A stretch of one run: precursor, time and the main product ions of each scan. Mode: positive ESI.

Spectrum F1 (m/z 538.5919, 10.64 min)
strong (>30%): 282.279 300.325
medium (5-30%): 173.131 253.044 283.284 299.310 301.331 536.612
weak (<5%): 100.118 150.139 178.174 216.230 223.201 257.113 268.275 281.244 281.297 296.266 338.344 383.365 391.326 497.252 497.438 510.455 535.392 535.452

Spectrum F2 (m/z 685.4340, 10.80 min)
strong (>30%): 685.438
medium (5-30%): 213.051 241.169 323.139 346.987 382.349 394.238 455.009 505.336 506.337 549.412 618.479 645.515 661.459 683.583

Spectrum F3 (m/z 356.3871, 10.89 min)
strong (>30%): 310.347 354.409
medium (5-30%): 300.323 356.386
weak (<5%): 128.148 161.092 220.039 229.089 254.284 256.140 268.299 270.299 282.314 286.299 287.000 297.129 311.347 312.353 336.203 354.851

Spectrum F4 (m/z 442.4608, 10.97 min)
strong (>30%): 338.377 340.392 356.389
medium (5-30%): 108.070 296.324 300.327 339.379 341.393 357.383 383.211 422.430 424.449 425.456 439.488 442.460
weak (<5%): 175.155 309.171 369.389 377.003 384.329 398.123

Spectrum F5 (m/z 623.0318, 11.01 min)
strong (>30%): 475.988 477.992 540.006 558.018 620.706 623.033
medium (5-30%): 168.003 212.921 245.935 250.904 266.926 267.949 269.935 270.988 287.950 289.940 290.965 300.325 309.950 312.310 329.959 331.934 333.950 351.958 353.961 358.954 373.967 393.975 413.976 415.969 455.990 457.982 476.999 541.004 559.028 602.025

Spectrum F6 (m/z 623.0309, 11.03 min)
strong (>30%): 393.977 477.992 540.005 558.019 620.709 623.034
medium (5-30%): 204.973 254.923 269.933 282.311 289.947 291.950 300.330 311.943 312.353 331.953 333.955 351.960 352.940 353.943 371.971 373.981 391.977 394.962 411.972 413.976 415.978 455.991 457.981 475.988 476.999 496.007 520.000 539.935 541.010 620.633

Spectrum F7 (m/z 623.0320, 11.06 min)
strong (>30%): 393.974 415.978 477.990 540.005 558.011 620.707 623.035
medium (5-30%): 103.009 125.993 243.941 245.944 247.929 274.929 287.945 289.937 300.317 311.010 311.951 329.967 331.927 331.966 332.951 333.946 340.357 351.952 353.950 394.982 413.972 416.958 455.982 475.988 478.984 539.943 541.010 602.031 621.418

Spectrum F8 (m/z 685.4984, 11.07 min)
strong (>30%): 617.506 618.511
medium (5-30%): 505.342 619.513
weak (<5%): 109.099 126.098 173.004 177.083 209.082 229.058 301.209 321.189 323.143 620.522 682.568 683.470 683.538 683.584

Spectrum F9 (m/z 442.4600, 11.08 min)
strong (>30%): 338.376 340.395 356.385
medium (5-30%): 132.982 155.999 170.041 175.149 191.179 213.146 228.239 237.035 258.231 269.143 324.373 339.379 341.392 342.393 354.420 355.377 356.339 357.391 395.432 422.467 424.448 425.138 440.450
weak (<5%): 212.240 295.154 425.426

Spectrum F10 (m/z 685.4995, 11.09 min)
strong (>30%): 617.511 618.513
medium (5-30%): 301.211 323.126 327.217 506.366 619.512 683.631
weak (<5%): 123.116 213.113 331.313 389.172 505.335 606.542 620.539

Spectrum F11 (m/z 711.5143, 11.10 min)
strong (>30%): 643.526 644.530
medium (5-30%): 327.234 643.453 645.533
weak (<5%): 123.117 124.088 205.982 217.081 219.157 235.131 251.056 328.236 405.334 454.450 552.332 557.410 607.391

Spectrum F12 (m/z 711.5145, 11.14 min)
strong (>30%): 643.526 644.531
medium (5-30%): 327.224 643.475 645.528
weak (<5%): 109.104 221.116 245.098 337.270 409.228 555.026 575.415 646.589

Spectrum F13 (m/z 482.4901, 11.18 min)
strong (>30%): 480.550
medium (5-30%): 111.117 114.130 168.173 184.986 201.210 228.236 229.230 252.271 256.286 285.326 289.287 336.362 347.180 352.356 356.397 370.375 417.167

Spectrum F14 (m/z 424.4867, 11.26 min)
strong (>30%): 424.484
medium (5-30%): 256.300 282.324 300.324
weak (<5%): 166.018 198.225 230.118 269.052 276.168 277.170 311.349 329.166 338.397 366.362 422.470

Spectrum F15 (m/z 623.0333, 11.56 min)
strong (>30%): 540.004 558.018 620.705 623.030
medium (5-30%): 206.981 208.970 232.928 245.932 248.993 269.941 289.939 300.327 331.955 340.391 351.958 352.947 353.959 373.943 390.957 393.965 413.979 415.974 455.984 457.990 475.990 477.990 541.008 620.012 621.420
weak (<5%): 125.985 263.951 267.947 321.211 395.915 403.190 479.000

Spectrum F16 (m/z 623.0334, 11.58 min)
strong (>30%): 393.969 540.001 620.709 623.030
medium (5-30%): 125.990 206.968 209.196 245.937 248.980 288.942 289.936 300.329 331.957 333.927 333.954 351.954 353.953 371.953 374.020 391.975 395.968 413.977 415.975 433.984 455.981 457.977 475.996 477.986 479.996 496.005 539.941 540.994 558.025 559.023 620.628 621.437

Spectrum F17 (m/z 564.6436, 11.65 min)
strong (>30%): 564.640
medium (5-30%): 282.278 310.309
weak (<5%): 156.178 173.140 190.044 196.089 237.100 267.270 281.294 283.279 283.332 285.330 312.362 327.338 328.358 337.254 393.245 453.230

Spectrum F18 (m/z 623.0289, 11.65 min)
strong (>30%): 477.983 540.002 558.007 620.702 623.033
medium (5-30%): 169.953 248.983 283.926 289.935 291.942 300.324 330.023 332.941 333.953 340.361 341.194 351.967 352.951 373.965 393.932 393.962 394.972 395.972 413.976 415.970 416.964 455.986 457.985 475.997 479.002 539.889 541.001 541.997 559.016 579.450 581.494

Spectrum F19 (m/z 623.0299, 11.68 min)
strong (>30%): 540.003 620.710 623.031
medium (5-30%): 125.993 204.973 227.965 230.971 247.928 284.333 285.955 300.329 309.135 309.960 316.942 329.965 331.954 351.951 373.964 391.979 393.966 394.975 395.972 411.980 413.970 415.970 455.988 457.988 475.993 477.955 477.986 538.029 541.005 542.004 558.014 559.026 619.402

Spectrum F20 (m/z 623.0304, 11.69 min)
strong (>30%): 455.979 477.988 540.007 620.708 623.032
medium (5-30%): 125.996 208.975 245.942 263.961 269.940 271.940 282.317 289.942 296.940 300.326 301.321 311.294 331.926 331.953 333.951 351.958 373.968 393.974 394.967 413.984 414.954 414.979 415.975 457.981 475.995 541.017 541.990 558.017 581.461 621.287 621.441

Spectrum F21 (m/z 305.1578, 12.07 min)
strong (>30%): 305.158
medium (5-30%): 208.967 290.207 303.142
weak (<5%): 164.033 165.086 208.112 214.990 303.177

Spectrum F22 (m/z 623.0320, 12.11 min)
strong (>30%): 477.989 540.005 558.020 620.706 623.034
medium (5-30%): 287.943 300.321 331.961 351.960 393.967 395.970 413.971 415.976 455.988 457.984 475.994 541.010
weak (<5%): 125.990 204.972 245.933 269.940 288.931 289.945 301.330 309.949 336.947 349.956 352.939 353.964 354.943 391.972 414.953 416.971 477.000 478.990 559.018

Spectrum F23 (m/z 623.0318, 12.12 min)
strong (>30%): 477.990 540.006 620.706 623.029
medium (5-30%): 289.941 329.960 331.952 351.959 393.972 413.977 415.974 455.988 475.995 541.009 558.016
weak (<5%): 248.980 269.936 288.936 290.923 291.940 300.321 301.328 333.948 395.964 435.990 456.983 457.980 476.982 478.999 559.018

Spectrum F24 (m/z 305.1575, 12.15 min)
strong (>30%): 305.155
medium (5-30%): 123.086 148.089 303.136
weak (<5%): 123.042 170.967 176.088 201.117 215.110 249.894 259.074 261.160 262.223 282.099

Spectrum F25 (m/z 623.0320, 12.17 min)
strong (>30%): 475.990 477.990 540.005 558.015 620.706 623.033
medium (5-30%): 125.993 269.937 290.928 331.950 351.958 353.960 393.973 413.978 415.973 455.987 457.981 478.988 541.006 559.016
weak (<5%): 204.971 248.985 274.936 287.951 289.942 291.936 308.940 329.956 333.948 349.964 373.960 395.966 414.975 476.997 620.638

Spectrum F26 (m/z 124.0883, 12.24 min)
strong (>30%): 124.089
medium (5-30%): 107.062
weak (<5%): 96.068 106.067 121.070 122.065 122.095

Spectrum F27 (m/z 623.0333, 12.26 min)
strong (>30%): 477.990 540.006 558.017 623.033
medium (5-30%): 125.992 204.975 226.953 289.942 290.929 291.941 331.953 351.961 393.970 413.977 415.975 455.991 457.983 475.994 541.008 559.023
weak (<5%): 248.983 269.937 287.952 309.949 311.945 329.959 333.952 352.946 373.960 395.968 478.996 602.026 620.712

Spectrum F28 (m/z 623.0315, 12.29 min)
strong (>30%): 477.988 540.005 558.015 623.031
medium (5-30%): 289.942 291.936 331.953 333.950 351.960 393.968 413.975 415.972 455.986 457.982 475.994 541.007
weak (<5%): 125.994 216.924 226.950 269.938 287.947 309.953 329.959 349.969 352.949 353.957 373.969 391.975 416.957 476.993 478.989 559.023

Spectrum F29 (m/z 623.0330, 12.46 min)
strong (>30%): 477.989 540.006 558.016 623.032
medium (5-30%): 287.947 289.943 290.928 291.940 331.954 351.961 393.972 395.967 413.976 415.973 455.987 457.982 475.995 541.010
weak (<5%): 125.993 269.937 329.959 333.950 349.966 352.950 353.958 373.967 391.973 478.990 494.004 559.018

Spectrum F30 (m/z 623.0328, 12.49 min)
strong (>30%): 477.988 540.005 558.016 623.032
medium (5-30%): 289.943 331.954 351.959 393.970 413.977 415.972 455.987 457.983 475.992 541.010
weak (<5%): 291.937 329.958 333.950 353.954 373.964 395.965 559.021

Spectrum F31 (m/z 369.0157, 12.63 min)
strong (>30%): 113.962 124.088 230.055 260.967 266.909 329.991 355.960
medium (5-30%): 102.092 276.995 283.311 285.993 310.984 334.923 339.223 356.843

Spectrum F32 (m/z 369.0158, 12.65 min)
strong (>30%): 124.088 155.008 202.106 214.916 228.930 247.933 249.899 250.939 253.904 268.925 269.976 309.001 319.015 321.158 332.010 339.225 353.953 355.964

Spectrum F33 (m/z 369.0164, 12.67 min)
strong (>30%): 124.089 155.002 159.013 165.991 198.911 202.112 205.981 247.939 252.889 266.911 270.969 280.972 280.994 282.327 284.923 287.951 297.988 311.005 313.947 328.162 355.962

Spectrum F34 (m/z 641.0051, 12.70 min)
strong (>30%): 602.021
medium (5-30%): 536.720 540.007 546.806 602.980 603.029 604.031 617.943 622.018
weak (<5%): 194.970 206.901 250.942 266.921 284.883 313.199 331.954 354.228 387.849 393.975 459.142 476.343 496.983 499.982 515.148 540.336 542.001 559.616 562.340 568.752 582.005 583.015 631.496 637.977

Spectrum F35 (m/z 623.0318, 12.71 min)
strong (>30%): 477.989 540.006 558.017 623.032
medium (5-30%): 289.945 331.954 351.960 353.956 393.971 413.978 415.973 455.987 457.983 475.994 541.008
weak (<5%): 269.936 287.949 290.927 291.939 309.950 373.965 395.968 478.984 559.018

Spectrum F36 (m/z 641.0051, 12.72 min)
strong (>30%): 602.026
medium (5-30%): 476.001 518.004 582.017 601.950 603.024 604.019 622.032 641.003
weak (<5%): 206.931 217.916 251.941 338.918 398.955 417.978 425.262 455.771 455.991 468.179 497.408 498.039 498.990 507.197 519.992 536.827 540.012 545.460 545.764 556.779 561.947 583.025 623.032

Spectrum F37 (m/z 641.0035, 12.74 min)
strong (>30%): 602.024
medium (5-30%): 540.005 582.016 603.033 622.026
weak (<5%): 127.979 143.998 165.027 237.888 309.978 310.976 311.941 399.820 415.962 417.059 425.792 449.684 455.986 486.721 498.348 499.999 517.818 517.985 519.010 536.352 543.812 594.646 601.874 602.205 602.295 604.023 611.029 620.976 637.975 641.002

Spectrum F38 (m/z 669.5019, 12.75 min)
strong (>30%): 540.005 602.021 622.034
medium (5-30%): 250.942 520.000 582.017 603.021 623.033 624.033 640.993 648.990 650.011
weak (<5%): 152.064 247.950 266.908 291.867 297.947 321.979 338.214 360.852 404.854 427.790 447.863 517.991 528.923 541.017 551.805 554.613 560.693 568.762 604.033 628.036 628.684 643.023 649.479 665.680

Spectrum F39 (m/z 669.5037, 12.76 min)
strong (>30%): 602.020 622.030
medium (5-30%): 520.001 540.003 582.015 589.760 603.026 623.027 639.989 641.006 648.984
weak (<5%): 205.932 209.093 248.987 266.908 326.939 378.219 398.951 447.869 456.707 475.989 478.987 495.244 520.692 528.928 541.004 608.546 641.490 649.974 657.977 663.993

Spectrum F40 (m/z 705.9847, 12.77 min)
strong (>30%): 602.027 644.014 705.980
medium (5-30%): 127.992 168.014 256.940 282.876 284.927 312.095 331.209 355.870 366.207 375.973 380.897 412.984 415.978 451.918 459.794 478.826 482.915 559.771 582.015 589.093 621.951 622.038 637.974 645.019 685.972

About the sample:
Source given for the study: Trachymyrmex septentrionalis
Mass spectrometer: maXis
Run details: extract: dichloromethane:methanol 2:1; method: C18 reversed phase, ESI positive, maXis Q-TOF; material: corn flour
Data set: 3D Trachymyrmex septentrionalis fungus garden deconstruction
